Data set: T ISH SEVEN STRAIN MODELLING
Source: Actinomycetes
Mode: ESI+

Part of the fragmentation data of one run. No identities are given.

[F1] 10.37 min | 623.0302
m/z = 540.006,623.031,475.996,477.988,415.971,558.019,341.355,455.989,393.976,353.957,416.967,541.015,476.998,413.977,621.415,478.976,327.344,290.927,371.966,331.951,271.936,373.964,246.922,328.350,333.945,289.154,289.947,245.935,291.934,621.500,352.934,457.987,389.297,215.125,433.989,494.009
Relative = 999,765,475,373,315,292,291,268,260,190,168,168,147,143,134,132,120,119,117,116,105,98,97,92,92,89,88,87,81,80,78,76,72,71,70,68

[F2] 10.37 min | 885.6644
m/z = 885.662,255.233,283.268,284.262,162.094,222.984,319.002,227.206,174.124,883.550,883.654,555.271,657.410,709.374,256.223,645.438,226.953,241.037,291.207,344.125,881.705,253.183,726.252,228.207,620.345,751.607,351.181,245.229,256.245,720.509,229.105,882.651,285.149,369.079,764.556,881.567
Relative = 999,167,104,102,84,55,55,52,50,50,46,41,41,40,38,38,36,36,35,35,35,35,35,34,33,33,33,31,31,31,30,30,29,29,29,28

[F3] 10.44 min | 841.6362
m/z = 841.636,180.106,283.260,176.067,311.296,309.277,313.304,368.213,605.387,131.075,227.201,387.271,213.052,136.055,187.072,681.459,353.292,228.206,256.234,259.220,270.967,793.166,132.099,163.074,264.115,323.250,170.032,181.090,211.152,303.046,506.401,190.100,206.190,255.225,597.422,838.633
Relative = 999,103,48,39,37,36,30,29,27,26,24,24,23,23,23,22,22,22,21,21,21,21,20,20,20,20,19,19,19,19,19,19,19,19,19,19

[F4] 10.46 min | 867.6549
m/z = 867.652,311.297,255.236,256.230,303.229,309.280,175.032,312.331,701.465,287.150,171.025,864.474,276.166,552.309,617.405,177.134,215.145,227.197,283.273,336.210,421.333,156.074,204.067,211.088,254.140,686.457,684.446,486.324,284.266,321.234,381.239,717.477,290.964,304.227,310.277,252.970
Relative = 999,44,39,35,34,32,24,19,17,16,15,15,15,14,14,14,13,13,12,12,12,12,12,12,12,12,12,12,11,11,11,11,11,11,11,10

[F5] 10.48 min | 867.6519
m/z = 867.651,309.277,255.232,281.248,284.263,311.292,283.263,282.250,865.653,310.279,173.121,256.235,335.224,270.140,540.357,254.109,205.044,238.099,322.238,505.319,443.370,701.475,239.099,287.131,365.242,593.385,151.082,327.189,119.087,215.118,555.142,300.999,368.107,257.085,136.118,332.175
Relative = 999,62,43,23,20,19,18,18,17,16,12,11,10,10,10,10,10,9,9,9,9,9,9,9,9,8,8,8,8,8,8,8,8,7,7,7

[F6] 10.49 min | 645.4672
m/z = 577.482,578.484,188.080,225.088,187.074,271.241,227.104,579.484,301.215,203.180,643.510,302.222,109.099,316.181,287.199,151.150,475.235,111.120,404.268,224.081,145.099,161.059,175.153,195.084,319.165,239.065,265.119,315.198,563.473,277.118,194.106,523.344,185.158,585.503,276.144,173.132
Relative = 999,339,101,97,85,76,63,59,57,56,49,47,44,43,41,40,40,39,39,38,37,34,34,34,34,33,33,32,32,32,31,31,31,30,30,29

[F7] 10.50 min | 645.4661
m/z = 577.480,578.481,225.092,579.492,161.130,251.101,211.074,243.211,374.302,107.085,137.134,643.564,391.258,131.048,176.148,287.207,124.118,205.196,642.508,136.076,231.204,405.274,227.174,577.600,577.850,581.429,227.112,418.299,226.098,272.259,272.084,350.261,397.203,209.096,314.284,406.274
Relative = 999,480,163,83,66,64,61,60,57,52,52,52,51,44,44,41,39,39,39,37,37,37,35,34,34,34,32,31,30,30,29,29,29,29,29,29

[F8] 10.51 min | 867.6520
m/z = 867.659,309.274,267.156,437.440,471.339,250.064,428.275,207.137,219.081,535.272,99.077,517.414,215.115,308.263,125.018,227.160,405.252,304.983,159.088,208.180,231.029,627.578,865.514,134.101,175.131,534.349,703.509,775.456,828.527,702.357,107.966,176.110,732.438,231.210,340.337,533.249
Relative = 999,129,74,71,63,61,59,58,58,58,57,56,54,54,53,50,50,46,45,44,44,44,44,43,43,42,41,41,41,40,39,39,39,38,38,38

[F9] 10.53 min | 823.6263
m/z = 823.626,283.258,255.232,256.236,310.286,311.295,821.603,205.077,303.231,821.686,203.180,777.983,95.087,161.130,226.092,312.154,309.271,519.600,300.270,819.597,565.378,821.525,227.204,182.152,245.218,820.509,644.603,142.937,247.110,282.257,160.121,132.082,731.456,165.092,270.080,441.205
Relative = 999,20,19,17,17,16,15,11,9,9,9,9,8,8,8,8,8,8,7,7,7,7,7,7,7,7,7,7,7,7,7,6,6,6,6,6

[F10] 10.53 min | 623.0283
m/z = 623.032,540.004,477.990,558.016,621.487,415.978,621.427,475.988,314.301,619.431,500.205,101.058,352.313,393.972,455.991,257.926,289.935,328.995,392.048,133.086,364.286,123.115,199.084,100.076,149.135,341.364,541.026,159.110,234.172,311.943,327.346,203.956,559.101,419.295,577.011,458.000
Relative = 999,739,318,164,142,135,125,115,94,87,79,77,77,76,74,70,69,69,67,65,64,63,63,60,59,59,58,57,57,54,54,53,50,49,49,48

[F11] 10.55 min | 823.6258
m/z = 823.626,309.275,255.232,256.236,310.281,567.392,821.524,687.479,821.621,555.442,311.285,164.087,403.181,437.420,282.245,291.168,124.081,509.319,417.246,819.633,407.153,199.098,125.125,663.593,313.141,705.437,204.065,240.079,547.308,753.567,169.105,266.154,379.225,589.540,199.140,144.047
Relative = 999,22,20,18,17,13,13,10,9,8,8,8,8,7,7,7,7,7,7,7,7,6,6,6,6,6,6,6,6,6,6,6,6,6,6,6

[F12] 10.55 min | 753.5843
m/z = 753.583,159.119,687.479,751.596,283.263,142.935,751.496,315.143,175.139,749.608,615.498,284.261,255.235,411.176,719.528,419.391,506.350,265.252,688.473,256.019,750.533,256.233,312.294,229.140,175.041,227.192,284.136,326.317,368.351,661.886,479.333,721.605,147.101,322.159,423.128,736.480
Relative = 999,28,24,24,21,19,19,17,16,14,14,13,12,12,12,12,11,11,11,11,11,10,10,10,9,9,9,9,9,9,8,8,8,8,8,8

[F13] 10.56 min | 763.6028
m/z = 763.607,729.481,142.940,646.534,761.570,479.341,367.206,645.553,730.490,437.445,251.187,255.066,133.085,100.074,263.244,124.082,731.497,416.235,761.500,101.065,255.125,483.342,177.166,239.072,630.472,177.088,265.146,271.206,699.498,160.952,265.074,668.459,116.072,293.101,233.009,275.119
Relative = 999,158,134,133,121,95,89,87,84,77,76,74,72,70,68,59,59,58,58,57,57,57,55,54,53,52,52,52,52,51,50,50,49,49,48,48

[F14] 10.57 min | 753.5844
m/z = 753.584,255.229,687.481,283.260,142.938,284.264,256.234,750.528,750.579,189.162,227.199,177.127,228.206
Relative = 999,18,17,15,12,10,8,8,8,7,6,5,5

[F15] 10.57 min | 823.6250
m/z = 823.624,284.267,687.481,311.287,200.133,133.088,256.248,199.075,200.091,255.230,267.112,821.529,160.075,231.062,184.065,759.664,137.125,693.940,170.091,216.922,225.154,561.384,689.471,337.237,309.272,791.529,255.116,303.231,586.716,141.094,333.150,820.510,820.701,501.225,819.712,299.142
Relative = 999,43,35,27,25,24,24,23,23,23,23,23,22,22,21,21,20,20,20,20,20,20,20,20,19,19,19,19,19,19,19,19,19,18,18,17

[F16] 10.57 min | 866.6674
m/z = 866.670,283.266,217.196,244.128,142.938,365.341,863.574,164.150,603.332,684.445,780.397,309.284,255.247,404.118,312.242,415.265,737.504,743.500,269.121,214.102,176.063,687.498,747.487,197.081,215.110,385.222,835.050,275.233,387.160,305.989,335.120,433.253,449.423
Relative = 999,93,77,63,54,51,51,49,46,45,45,43,42,42,41,41,41,41,40,38,37,37,37,37,36,36,36,35,35,34,34,34,34

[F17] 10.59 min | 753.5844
m/z = 753.584,283.266,255.227,311.293,142.939,751.601,751.533,256.230,750.519,284.261,588.532,147.105,243.081,616.507,171.026,301.170,332.209,615.493,157.119,732.512,679.437,718.562,145.100,226.096,109.101,650.456,178.984,119.090,123.119,249.141,401.237,688.460,163.040,123.040,621.499,734.563
Relative = 999,20,16,14,14,13,12,12,11,11,10,9,8,8,8,8,8,8,7,7,7,7,7,7,7,6,6,6,6,6,6,6,6,6,6,6

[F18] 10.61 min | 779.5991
m/z = 779.600,309.275,777.503,310.275,281.247,186.100,742.553,367.210,256.228,333.151,777.604,278.139,291.217,301.117,760.547,228.210,109.100,484.305,219.219,209.020,283.170,346.277,691.412
Relative = 999,16,15,11,10,8,8,8,7,7,6,6,6,6,6,6,6,6,6,6,6,5,5

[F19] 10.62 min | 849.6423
m/z = 849.641,201.099,283.265,144.084,310.281,215.120,309.275,226.948,183.101,199.088,311.291,159.093,222.138,229.209,265.115,339.242,359.026,655.437,847.664,603.464,107.080,202.097,313.290,643.460,161.134,749.512,787.510,145.082,611.414,252.872,331.098,595.478,196.095,210.078,355.156,217.195
Relative = 999,111,69,67,62,60,55,37,36,35,33,32,32,32,32,32,31,31,31,30,29,28,28,28,27,26,26,26,26,25,25,25,24,24,24,23

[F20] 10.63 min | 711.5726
m/z = 709.554,711.572,577.470,578.495,641.511,607.375,283.259
Relative = 999,259,40,39,31,27,23

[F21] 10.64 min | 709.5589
m/z = 709.558,551.330,283.261,577.480,607.388,495.264,496.268,707.572,256.227,663.444,119.084,552.326,109.099,255.232,453.328,641.507,135.115,137.097,165.070,239.099,223.116,244.229,257.119,154.994,270.118,309.177,553.331,310.277,312.161
Relative = 999,23,21,16,16,14,11,11,10,9,9,8,8,8,7,7,6,6,6,6,6,6,5,5,5,5,5,5,5

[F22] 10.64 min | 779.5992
m/z = 779.602,577.466,702.417,307.094,311.295,178.170,365.197,236.141,259.111,350.171,300.124,777.542,310.286,746.596,267.106,299.258,370.142,526.474,777.599,284.257,714.610,133.973,205.191,665.400,747.626,194.113,260.123,357.060,611.397,203.031,225.902,283.262,456.777,713.555,292.174,329.317
Relative = 999,50,22,21,19,17,17,16,15,15,14,14,14,14,14,13,13,13,13,13,13,12,12,12,12,12,12,12,12,12,12,12,12,12,11,11

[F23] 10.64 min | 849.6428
m/z = 849.645,201.101,283.261,282.249,309.270,158.965,269.246,173.107,281.240,299.278,311.290,235.133,432.239,347.169,175.959,199.138,203.117,159.094,245.224,846.588,306.260,321.237,271.250,779.622,262.261,263.253,145.075,187.100,204.102,563.399,308.264,329.154,339.031,299.049,339.174,504.390
Relative = 999,145,113,85,82,77,77,72,68,65,65,44,44,41,41,41,40,38,34,34,33,33,32,31,30,30,29,29,29,29,29,29,29,28,28,28

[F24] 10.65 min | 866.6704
m/z = 866.665,309.277,283.261,686.453,685.459,225.102,147.115,269.131,176.138,207.046,157.126,307.264,204.123,160.078,255.061,303.224,312.242,305.281,523.370,287.154,725.528,288.111,461.186,206.123,558.276,739.459,159.119,215.117,530.304,183.061,318.150,242.106,105.066,206.092,349.190,239.070
Relative = 999,128,121,110,107,71,66,63,62,62,58,55,55,54,54,53,47,46,46,44,43,42,42,41,41,41,40,40,40,39,39,38,38,38,38,37

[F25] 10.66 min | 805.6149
m/z = 805.615,283.259,311.294,133.098,803.904,309.283,226.955,143.161,310.276,213.077,312.256,287.141,361.260,561.349,461.216,325.279,563.293,610.398,769.530,137.057,312.293,512.335,170.082,284.266,247.044,307.269,606.484,501.302,195.121,288.148,362.158,701.384,282.248,267.139,560.511,803.559
Relative = 999,70,56,36,36,36,30,29,28,27,26,26,25,25,23,23,23,22,22,21,21,21,21,20,20,20,20,19,19,19,19,19,18,18,18,18

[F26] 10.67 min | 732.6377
m/z = 309.276,176.064,255.235,283.265,256.234,227.196,284.270,422.289,296.314,729.567,320.154,311.290,146.026,175.041,119.085,167.070,229.146,233.117,253.049,227.127,732.641,493.368,253.128,541.356,648.656,232.023,688.475,132.100,183.202,284.312,287.149,661.476,730.484,312.297,618.406,560.493
Relative = 999,848,751,688,424,420,395,369,336,315,311,302,294,269,248,248,248,243,243,235,227,222,218,218,218,214,214,210,210,210,206,206,206,201,201,193

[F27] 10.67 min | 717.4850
m/z = 717.484,295.094,311.115,308.103,312.123,715.465,672.440,159.112,448.255,578.494,637.442,171.001,283.263,324.122,265.087,363.165,617.492,182.059,407.772,162.052,284.265,325.129,617.529,233.175,340.290,637.400,137.060,513.356,253.094,584.530,297.276,171.139,183.037,387.216,489.344,157.025
Relative = 999,388,375,319,149,147,139,130,125,119,118,111,108,106,103,101,83,79,74,73,73,72,71,70,67,67,66,66,65,65,63,62,62,62,62,60

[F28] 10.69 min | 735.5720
m/z = 735.575,311.291,733.546,309.275,142.934,733.582,308.162,149.100,676.596,233.152,312.298,163.037,493.781,161.128,720.524,209.083,197.137,295.155,671.416,266.104,197.067,315.224,311.259,281.253,707.664,338.141,391.240,676.754,195.114,256.222,275.118,462.281,257.105,227.160,271.078,696.562
Relative = 999,23,18,16,14,13,13,12,12,12,12,11,11,10,10,10,10,10,9,9,9,9,8,8,8,8,8,8,8,8,8,8,8,7,7,7

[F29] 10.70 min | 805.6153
m/z = 805.616,803.593,310.280,309.275,283.262,144.081,311.294,197.078,259.117,140.070,621.594,220.069,253.224,349.279,101.057,205.185,265.067,803.072,559.848,110.063,379.161,380.150,523.469,142.934,151.059,239.186,225.124,276.820,574.541,577.475,284.259,323.267,672.449,743.479,198.014,253.173
Relative = 999,108,96,89,77,61,59,56,56,49,44,44,42,40,39,38,38,38,37,37,37,37,37,36,36,36,35,35,35,35,34,34,33,33,33,33

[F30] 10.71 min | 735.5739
m/z = 735.572,142.937,311.292,733.578,303.230,255.238,309.286,137.128,309.175,644.521,210.115,733.621,256.236,599.432,310.276,598.419,617.499,123.118,293.166,465.388,312.297,651.547,284.276,283.271,297.103,336.164,603.492,160.954,222.992,398.183,577.464,212.040,733.465,292.145,163.070,278.078
Relative = 999,19,18,15,14,13,9,9,9,9,8,8,8,8,7,7,7,7,7,6,6,6,6,6,6,6,6,6,6,6,5,5,5,5,5,5
